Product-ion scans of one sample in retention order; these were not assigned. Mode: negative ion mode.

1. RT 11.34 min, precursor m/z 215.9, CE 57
62.0	2
122.9	5
124.9	4
125.9	7
126.9	12
157.9	100
167.5	2
170.9	3
177.9	2
188.9	3

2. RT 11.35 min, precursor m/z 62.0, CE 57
62.0	100

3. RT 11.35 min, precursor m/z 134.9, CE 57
50.4	1
51.1	1
51.7	1
52.6	1
58.6	1
69.1	1
80.3	1
80.4	1
101.1	1
122.8	2
134.8	2
134.9	100
134.9	3

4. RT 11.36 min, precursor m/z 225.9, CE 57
51.6	7
62.0	14
74.9	7
87.9	9
92.9	38
103.9	8
118.4	9
122.9	56
123.9	19
136.9	25
141.9	100
166.3	7
221.2	8
222.3	8

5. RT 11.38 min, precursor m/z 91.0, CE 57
51.7	98
59.2	92
63.6	100
73.6	93
77.3	89

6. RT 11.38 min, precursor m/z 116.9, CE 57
73.0	66
76.4	1
99.0	6
99.9	71
100.9	3
116.9	2
116.9	100
117.0	11
117.0	2

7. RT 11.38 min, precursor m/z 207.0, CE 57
52.5	3
62.0	10
75.0	38
95.0	6
103.9	4
119.0	76
123.9	4
159.9	6
162.8	3
163.0	100
163.8	3
163.9	3
202.0	3
207.0	52

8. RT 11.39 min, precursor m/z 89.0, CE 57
86.4	6
89.0	100

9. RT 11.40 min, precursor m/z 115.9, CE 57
52.4	4
57.6	3
70.0	4
72.0	31
73.0	50
88.0	6
89.0	7
98.0	49
99.0	9
99.9	100
115.9	24
116.0	11
116.0	31
116.1	21

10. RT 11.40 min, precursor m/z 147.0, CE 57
62.0	100
87.9	4
102.9	5
123.9	6

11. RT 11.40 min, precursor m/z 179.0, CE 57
64.7	2
74.0	2
82.3	2
87.5	2
89.8	2
91.0	51
95.0	11
104.9	5
134.9	4
135.0	100
137.1	2
151.0	4
178.9	4
179.0	33

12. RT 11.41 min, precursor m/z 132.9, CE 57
58.7	1
68.7	1
85.8	2
112.8	1
132.9	100
132.9	2

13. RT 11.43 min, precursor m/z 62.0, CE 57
62.0	100

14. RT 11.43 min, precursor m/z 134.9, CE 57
53.9	1
87.8	1
94.8	1
134.8	2
134.9	100
134.9	2

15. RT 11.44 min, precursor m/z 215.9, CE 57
62.0	4
62.4	2
62.9	2
69.0	2
81.5	2
122.9	8
124.9	4
125.9	7
126.9	18
157.1	3
157.9	100
170.9	4

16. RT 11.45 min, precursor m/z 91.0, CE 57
51.4	83
63.5	100
71.7	97
87.0	82

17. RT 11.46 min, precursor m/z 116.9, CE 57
73.0	82
99.0	10
99.9	69
100.9	3
116.9	100
116.9	2
117.0	15

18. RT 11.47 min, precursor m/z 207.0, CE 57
62.0	6
75.0	31
95.0	6
103.9	4
119.0	64
157.9	2
159.9	5
163.0	100
163.8	3
207.0	48
207.0	4

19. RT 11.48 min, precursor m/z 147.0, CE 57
62.0	100
87.9	4
102.9	6
123.9	4

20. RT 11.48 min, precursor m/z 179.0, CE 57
91.0	55
95.0	8
104.9	4
130.6	2
135.0	100
151.0	3
176.7	2
179.0	29

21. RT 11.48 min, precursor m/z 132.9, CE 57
63.6	1
71.0	1
96.1	1
118.4	1
126.4	1
132.8	1
132.9	100

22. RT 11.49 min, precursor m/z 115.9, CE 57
58.3	6
63.8	5
70.0	9
72.0	42
73.0	48
88.0	6
89.0	8
98.0	78
99.0	14
99.9	100
115.9	27
116.0	15
116.0	36
116.1	48

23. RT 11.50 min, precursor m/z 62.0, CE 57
62.0	100

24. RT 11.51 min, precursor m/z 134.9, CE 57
66.5	1
69.1	1
107.0	2
134.8	1
134.9	100
134.9	2

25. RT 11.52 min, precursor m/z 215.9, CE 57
62.0	3
101.1	3
105.4	2
122.9	7
123.9	3
124.9	5
125.9	7
126.9	15
132.5	2
157.9	100
157.9	3
188.9	5

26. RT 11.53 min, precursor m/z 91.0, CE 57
51.6	78
71.0	88
75.8	92
89.4	96
91.0	100

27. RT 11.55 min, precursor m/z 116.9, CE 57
73.0	82
99.0	7
99.9	72
100.9	4
116.9	100
117.0	12

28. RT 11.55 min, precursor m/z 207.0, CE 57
62.0	5
75.0	32
95.0	4
103.9	4
119.0	72
123.9	3
159.9	3
162.8	3
163.0	100
207.0	49

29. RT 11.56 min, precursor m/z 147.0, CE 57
62.0	100
87.9	3
102.9	6
103.9	2
123.9	7

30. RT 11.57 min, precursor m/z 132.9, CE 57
71.2	1
75.8	1
132.8	2
132.9	100
132.9	2

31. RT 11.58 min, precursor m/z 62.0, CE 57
62.0	100

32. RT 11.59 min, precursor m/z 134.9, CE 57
51.3	1
79.3	1
81.4	1
112.9	1
134.8	2
134.9	100
134.9	2

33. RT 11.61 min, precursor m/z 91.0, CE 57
60.3	71
71.2	73
73.3	73
85.8	67
91.0	100

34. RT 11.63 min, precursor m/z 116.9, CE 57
73.0	76
99.0	7
99.9	76
100.9	4
106.0	2
116.9	100
117.0	15

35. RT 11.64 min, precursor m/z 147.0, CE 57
62.0	100
87.9	4
102.9	7
123.9	6

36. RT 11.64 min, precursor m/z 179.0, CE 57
59.0	3
91.0	58
95.0	13
104.9	4
135.0	100
179.0	30

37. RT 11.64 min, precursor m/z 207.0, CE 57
62.0	7
75.0	34
95.0	6
103.9	2
119.0	78
123.9	2
159.9	2
163.0	100
207.0	51

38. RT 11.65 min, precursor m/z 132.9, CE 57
57.1	1
60.9	1
124.7	1
132.9	100
132.9	1

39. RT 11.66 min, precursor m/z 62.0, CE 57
62.0	100

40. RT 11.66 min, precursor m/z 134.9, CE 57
52.3	1
56.6	1
56.8	1
60.6	1
61.9	1
97.1	1
107.0	1
134.8	2
134.9	100
134.9	1

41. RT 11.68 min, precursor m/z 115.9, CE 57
55.4	4
70.0	8
72.0	40
73.0	47
88.0	7
89.0	13
98.0	64
99.0	11
99.9	100
102.6	4
115.9	21
116.0	14
116.0	35
116.1	37

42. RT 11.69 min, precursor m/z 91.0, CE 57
60.6	69
86.8	75
91.0	100

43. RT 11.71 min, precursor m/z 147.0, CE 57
62.0	100
87.9	3
102.9	7
123.9	7

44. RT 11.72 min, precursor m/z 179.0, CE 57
59.0	3
91.0	65
95.0	14
104.9	4
135.0	100
179.0	25

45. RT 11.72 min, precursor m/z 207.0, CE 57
62.0	4
75.0	33
95.0	6
103.9	2
119.0	52
159.9	4
163.0	100
207.0	48

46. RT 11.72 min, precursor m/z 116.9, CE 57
73.0	76
99.0	7
99.9	70
100.9	2
116.9	100
117.0	15

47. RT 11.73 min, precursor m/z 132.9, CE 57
56.0	1
66.5	1
95.4	1
132.8	2
132.9	100
132.9	2
133.1	2

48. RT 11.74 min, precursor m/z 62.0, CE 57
62.0	100

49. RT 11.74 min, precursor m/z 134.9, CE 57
70.7	1
78.1	1
134.8	2
134.9	100
134.9	2

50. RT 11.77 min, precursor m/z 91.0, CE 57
81.6	74
82.2	79
91.0	100

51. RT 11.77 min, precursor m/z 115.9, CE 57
68.8	5
70.0	8
72.0	39
73.0	59
88.0	9
89.0	10
95.0	5
98.0	63
99.0	11
99.9	100
115.9	27
116.0	14
116.0	32
116.1	36

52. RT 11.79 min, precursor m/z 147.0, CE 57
62.0	100
87.9	3
102.9	5
123.9	6

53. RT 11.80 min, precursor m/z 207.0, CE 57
62.0	4
75.0	29
95.0	5
103.9	3
119.0	56
159.9	3
163.0	100
207.0	3
207.0	54

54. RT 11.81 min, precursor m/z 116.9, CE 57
73.0	71
99.0	7
99.9	72
100.9	3
116.9	2
116.9	100
117.0	1
117.0	15

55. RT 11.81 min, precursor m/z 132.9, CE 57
53.5	1
67.3	1
74.8	1
75.8	1
91.3	1
96.5	1
99.1	1
115.9	1
120.3	1
132.8	2
132.9	100
132.9	2

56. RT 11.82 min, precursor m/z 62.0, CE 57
62.0	100

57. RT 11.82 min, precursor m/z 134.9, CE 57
79.9	1
87.8	1
91.0	1
123.9	1
134.9	100
134.9	3

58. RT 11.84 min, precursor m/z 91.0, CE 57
52.1	59
91.0	100

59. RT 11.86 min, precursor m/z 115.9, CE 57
52.9	4
70.0	5
72.0	39
73.0	52
88.0	5
89.0	10
90.3	4
98.0	62
99.0	12
99.9	100
115.9	22
116.0	13
116.0	33
116.1	33

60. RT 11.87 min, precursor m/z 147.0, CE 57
62.0	100
87.9	3
102.9	4
123.9	6

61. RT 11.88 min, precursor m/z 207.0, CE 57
62.0	9
75.0	37
95.0	8
103.9	4
119.0	79
157.9	4
159.9	8
163.0	100
207.0	51

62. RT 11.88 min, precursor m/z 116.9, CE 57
73.0	75
99.0	7
99.9	62
100.9	2
116.9	100
117.0	12

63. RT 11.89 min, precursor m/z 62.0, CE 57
62.0	100

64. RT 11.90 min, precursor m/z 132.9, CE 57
53.0	1
71.3	1
95.4	1
97.3	1
128.3	1
132.9	100
132.9	1

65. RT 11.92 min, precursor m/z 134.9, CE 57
51.2	1
53.1	1
84.0	1
118.4	1
126.3	1
134.8	1
134.9	100
134.9	2

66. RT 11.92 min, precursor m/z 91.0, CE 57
57.5	79
61.7	84
72.0	100

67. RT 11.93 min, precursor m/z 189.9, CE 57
62.0	29
87.9	13
102.9	52
103.9	11
123.9	10
143.9	58
146.9	5
146.9	29
159.9	3
161.9	100
162.9	3
174.1	3
189.9	13

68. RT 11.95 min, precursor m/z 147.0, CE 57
62.0	100
102.9	4
123.9	6

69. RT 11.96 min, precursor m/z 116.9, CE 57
73.0	69
99.0	6
99.9	73
100.9	3
116.9	100
116.9	2
117.0	12

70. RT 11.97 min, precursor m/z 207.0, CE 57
62.0	10
70.4	3
75.0	36
88.6	3
95.0	3
103.9	6
119.0	82
157.9	4
159.9	7
162.8	4
163.0	100
163.8	6
163.9	4
207.0	51

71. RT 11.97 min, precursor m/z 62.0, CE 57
62.0	100

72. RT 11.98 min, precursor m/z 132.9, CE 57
79.4	1
132.8	2
132.9	100
132.9	2

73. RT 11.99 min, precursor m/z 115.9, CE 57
64.7	4
70.0	6
72.0	32
73.0	51
82.6	5
88.0	8
89.0	12
98.0	59
99.0	9
99.9	100
115.9	27
116.0	12
116.0	28
116.1	37

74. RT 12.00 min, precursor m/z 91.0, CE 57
51.4	50
56.3	49
73.7	48
81.1	51
84.9	52
91.0	100

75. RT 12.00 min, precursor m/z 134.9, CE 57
62.9	1
63.8	1
72.3	1
72.7	1
106.9	1
123.3	1
134.8	2
134.9	100
134.9	4

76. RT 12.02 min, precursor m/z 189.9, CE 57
62.0	36
87.9	9
101.0	4
102.9	48
103.9	8
123.9	14
143.9	68
145.9	6
146.9	5
146.9	32
148.1	4
161.9	100
162.9	4
189.9	15

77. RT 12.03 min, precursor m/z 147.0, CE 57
62.0	100
102.9	3
123.9	4

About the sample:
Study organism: Eggerthella lenta
Instrument: Thermo Q Exactive HF hybrid Orbitrap
This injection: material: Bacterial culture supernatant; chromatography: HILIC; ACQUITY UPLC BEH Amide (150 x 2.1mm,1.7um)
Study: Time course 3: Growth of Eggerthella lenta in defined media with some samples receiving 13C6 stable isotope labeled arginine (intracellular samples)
